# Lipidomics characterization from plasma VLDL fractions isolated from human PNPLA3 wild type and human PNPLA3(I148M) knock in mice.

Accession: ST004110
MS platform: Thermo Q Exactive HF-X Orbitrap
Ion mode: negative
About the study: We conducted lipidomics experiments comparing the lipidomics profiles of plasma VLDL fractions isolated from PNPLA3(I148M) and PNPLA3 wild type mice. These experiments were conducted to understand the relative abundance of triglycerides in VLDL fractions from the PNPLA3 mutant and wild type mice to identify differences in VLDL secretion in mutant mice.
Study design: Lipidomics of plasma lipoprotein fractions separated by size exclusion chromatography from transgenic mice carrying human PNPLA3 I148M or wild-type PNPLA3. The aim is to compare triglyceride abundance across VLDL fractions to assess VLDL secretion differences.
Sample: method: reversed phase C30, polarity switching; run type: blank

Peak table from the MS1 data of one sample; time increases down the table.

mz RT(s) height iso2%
231.049 740 6.3e4 -
1666.959 741 1.3e5 -
267.068 741 1.1e5 -
208.073 742 8.1e4 -
616.871 742 6.2e4 -
249.121 744 1.0e5 -
920.953 744 8.5e4 -
372.127 744 8.1e4 -
602.854 745 7.8e4 -
590.899 745 6.8e4 -
1265.983 745 9.2e4 -
227.982 745 6.0e4 -
304.915 746 9.8e4 -
1566.966 746 7.9e4 -
702.589 746 7.6e4 -
424.889 746 6.4e4 -
237.931 748 9.6e4 -
506.873 748 7.6e4 -
640.811 749 1.1e5 -
317.966 749 8.1e4 -
456.898 749 7.6e4 -
492.856 749 6.3e4 -
248.932 750 1.2e5 -
249.119 750 1.1e5 -
352.854 751 2.1e5 -
225.897 751 1.6e5 -
348.859 751 9.8e4 -
299.919 751 9.3e4 -
294.954 751 8.9e4 -
301.524 751 7.6e4 -
1633.949 752 6.8e4 -
471.943 752 6.5e4 -
394.891 752 6.1e4 -
540.858 753 9.7e4 -
756.946 753 9.2e4 -
920.952 753 8.7e4 -
762.604 753 8.3e4 -
253.145 753 7.9e4 -
623.538 753 7.7e4 -
466.945 753 6.3e4 -
